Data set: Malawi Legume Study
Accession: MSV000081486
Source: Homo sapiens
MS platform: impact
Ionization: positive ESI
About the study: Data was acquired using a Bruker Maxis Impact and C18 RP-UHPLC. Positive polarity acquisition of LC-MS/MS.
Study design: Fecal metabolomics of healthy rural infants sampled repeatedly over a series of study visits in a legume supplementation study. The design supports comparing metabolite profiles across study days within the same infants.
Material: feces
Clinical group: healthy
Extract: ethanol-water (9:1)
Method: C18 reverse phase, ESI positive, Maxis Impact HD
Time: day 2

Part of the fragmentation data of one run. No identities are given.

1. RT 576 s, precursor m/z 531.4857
major [15-100%]: 531.4836 226.9518
minor [0-15%]: 90.9758 158.9683 190.0314 218.9193 227.9550 239.1302 340.9595 190.9050

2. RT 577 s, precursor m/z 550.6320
major [15-100%]: 550.6286
minor [0-15%]: 298.3471 325.2159 273.1782 299.3542 285.8244 434.8461 548.3541 157.0549 177.9191

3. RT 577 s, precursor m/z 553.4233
major [15-100%]: 550.6285 551.6313 553.4176
minor [0-15%]: 298.3499 325.2130 273.1814 550.5713 299.3503 274.1841

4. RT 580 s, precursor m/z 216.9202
major [15-100%]: 90.9754 80.9472 136.1077 188.1079 148.9299 187.1761 199.1304 80.9225 91.9795

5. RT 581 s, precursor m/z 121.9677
major [15-100%]: 121.9651
minor [0-15%]: 98.9515

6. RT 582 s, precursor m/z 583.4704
major [15-100%]: 583.4727
minor [0-15%]: 226.9496 581.4939 209.0835 449.3047 397.3880 184.8916 246.2270 342.2651 303.1862

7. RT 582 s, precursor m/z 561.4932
major [15-100%]: 559.5171 245.2284 559.3731 263.2151 263.2370 226.9525 97.0990 147.1151 559.4256 129.0874

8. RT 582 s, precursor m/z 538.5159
major [15-100%]: 264.2680 520.5080 521.5132 265.2733 282.2781
minor [0-15%]: 252.2696 502.4925 522.5192 264.2048 101.0704

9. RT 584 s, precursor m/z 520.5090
major [15-100%]: 264.2689 520.5128 265.2729
minor [0-15%]: 252.2669 282.2806 502.5065 283.2821 236.2302 503.5008 266.2781

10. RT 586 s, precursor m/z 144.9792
major [15-100%]: 121.9654 144.9816
minor [0-15%]: 131.9613 123.9636

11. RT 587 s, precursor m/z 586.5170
major [15-100%]: 586.5204
minor [0-15%]: 584.5775 525.9370 226.9513 583.4755 584.4183 457.2570 195.0114 208.1756 282.2857

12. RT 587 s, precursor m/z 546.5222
major [15-100%]: 264.2694 298.3506 331.9424 282.2843 226.9534 295.9927 487.3468 299.3494 309.1212 331.9168

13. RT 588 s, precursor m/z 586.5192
major [15-100%]: 586.5222
minor [0-15%]: 287.2367 305.2509 177.1650 226.9599 101.0703 90.9721 138.1358 566.5557 583.4216

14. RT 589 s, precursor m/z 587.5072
major [15-100%]: 305.2482 283.2603 177.1696 209.1547 352.9013 207.1367 81.0740 356.9841 200.9619 151.1472

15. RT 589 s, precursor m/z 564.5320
major [15-100%]: 264.2686 546.5223 547.5328 158.9641 561.3231 252.2643 262.2552 561.5131 282.2996 265.2745

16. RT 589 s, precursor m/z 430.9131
major [15-100%]: 226.9514 158.9639 429.2804 90.9762 429.3285
minor [0-15%]: 428.2827 428.3743 428.3149 168.1328 427.2517

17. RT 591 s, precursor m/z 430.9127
major [15-100%]: 226.9526 90.9753 158.9654 429.3012 429.0014
minor [0-15%]: 362.9391 429.2030 428.3322 429.3804 313.2060

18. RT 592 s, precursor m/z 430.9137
major [15-100%]: 226.9519 158.9664 429.3111 90.9764
minor [0-15%]: 172.9836 227.9482 216.9237 167.0773 177.0936 429.2567

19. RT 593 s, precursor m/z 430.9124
major [15-100%]: 226.9500 90.9765 158.9641 429.3156 429.3743 429.2841
minor [0-15%]: 184.8866 342.9848 384.3558 362.9345

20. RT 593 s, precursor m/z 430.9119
major [15-100%]: 226.9515 158.9649 90.9769 429.2770
minor [0-15%]: 429.3059 165.0925 203.1110 98.0941 226.9121 161.0621

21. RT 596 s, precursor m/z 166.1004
major [15-100%]: 124.0857 166.0971
minor [0-15%]: 148.0857 125.0817 85.0323 124.0591 126.0645

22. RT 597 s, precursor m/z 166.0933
major [15-100%]: 124.0870 166.0963
minor [0-15%]: 125.0858 125.0755 148.0891 124.0623 82.9463

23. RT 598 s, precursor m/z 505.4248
major [15-100%]: 503.2891 505.4192 200.9543
minor [0-15%]: 269.2978 414.9354 400.2522 298.9698 457.2748 458.1016 461.3334

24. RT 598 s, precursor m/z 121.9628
major [15-100%]: 121.9648 94.0597

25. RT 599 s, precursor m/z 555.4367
major [15-100%]: 555.4348 327.2279 273.1812 552.6353
minor [0-15%]: 553.3450 328.2346 299.1938 551.6321 89.0592 327.1641

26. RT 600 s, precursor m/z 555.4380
major [15-100%]: 555.4362 327.2258 552.6363 301.2178 328.2281 273.1809
minor [0-15%]: 553.3501 553.6513 311.3006 552.5598

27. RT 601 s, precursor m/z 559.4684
major [15-100%]: 559.4720 557.4954 556.4692
minor [0-15%]: 90.9762 557.2209 133.9776 556.4189 445.2488 556.3743 339.2120

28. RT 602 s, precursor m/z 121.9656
major [15-100%]: 121.9664 122.0966 122.0757
minor [0-15%]: 122.0589

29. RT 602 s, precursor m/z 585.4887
major [15-100%]: 585.4858 582.3722 582.4607 582.8789
minor [0-15%]: 300.1996 583.8856 583.3971 583.4628 235.9569 328.2326

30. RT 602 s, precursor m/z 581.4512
major [15-100%]: 581.4506 327.2292 299.1955 578.6623 579.6639 300.2001
minor [0-15%]: 282.2869 126.0973 578.3699 579.3163

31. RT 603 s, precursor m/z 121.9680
major [15-100%]: 121.9646
minor [0-15%]: 106.0665

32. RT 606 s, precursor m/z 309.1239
major [15-100%]: 309.1272
minor [0-15%]: 175.0330 174.0657 174.9876 154.9895 172.9840 90.9753 81.0682 262.9916 87.9747

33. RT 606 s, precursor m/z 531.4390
major [15-100%]: 531.4412 226.9543 90.9765 158.9611
minor [0-15%]: 325.1645 327.0073 200.9497 363.9264 414.9800 455.2388

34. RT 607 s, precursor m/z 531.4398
major [15-100%]: 531.4366 226.9513
minor [0-15%]: 158.9625 327.0044 90.9772 331.2650 181.0839 148.0073 362.9247 529.4094

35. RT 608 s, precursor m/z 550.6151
major [15-100%]: 298.3483 226.9501
minor [0-15%]: 286.9962 243.9400 90.9805 548.6309 296.3347 364.2644 547.3844 87.0452

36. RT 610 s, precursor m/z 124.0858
major [15-100%]: 124.0862
minor [0-15%]: 83.0593 107.0641 109.9945

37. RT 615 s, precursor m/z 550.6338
major [15-100%]: 550.6290
minor [0-15%]: 298.3515 299.3521 547.3738 405.3060 548.6083 342.9173 243.9471 411.7835 298.3150

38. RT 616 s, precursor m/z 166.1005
major [15-100%]: 124.0864
minor [0-15%]: 148.0855 125.0784 84.0437 123.0906 85.0414 83.0590 107.0602 126.0700 149.1031

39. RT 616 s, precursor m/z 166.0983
major [15-100%]: 166.0983 124.0873
minor [0-15%]: 125.0763 148.0916 83.0588 85.0424 149.0802 81.0414 130.9585 126.0659

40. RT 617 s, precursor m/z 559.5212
major [15-100%]: 559.5172
minor [0-15%]: 157.0902 515.3222 557.2775 557.5063 552.5267 457.2865 220.1036 394.9786 106.9686

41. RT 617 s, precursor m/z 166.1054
major [15-100%]: 124.0869
minor [0-15%]: 125.0748 84.0457 125.0927 108.0659 149.1107 108.0419

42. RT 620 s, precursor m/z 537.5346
major [15-100%]: 282.2793 537.5400 299.3051 281.3011 283.2835
minor [0-15%]: 256.9552 90.9756 222.9783 226.9462 534.3253

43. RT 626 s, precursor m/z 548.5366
major [15-100%]: 264.2667 548.5403 298.3482 236.2384 252.2696
minor [0-15%]: 115.9610 299.3512 265.2777 190.0240 283.1645

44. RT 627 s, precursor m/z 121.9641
major [15-100%]: 121.9647
minor [0-15%]: 82.0657

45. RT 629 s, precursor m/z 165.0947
major [15-100%]: 124.0859 125.0708
minor [0-15%]: 83.0635 123.0880 148.0834 120.0800
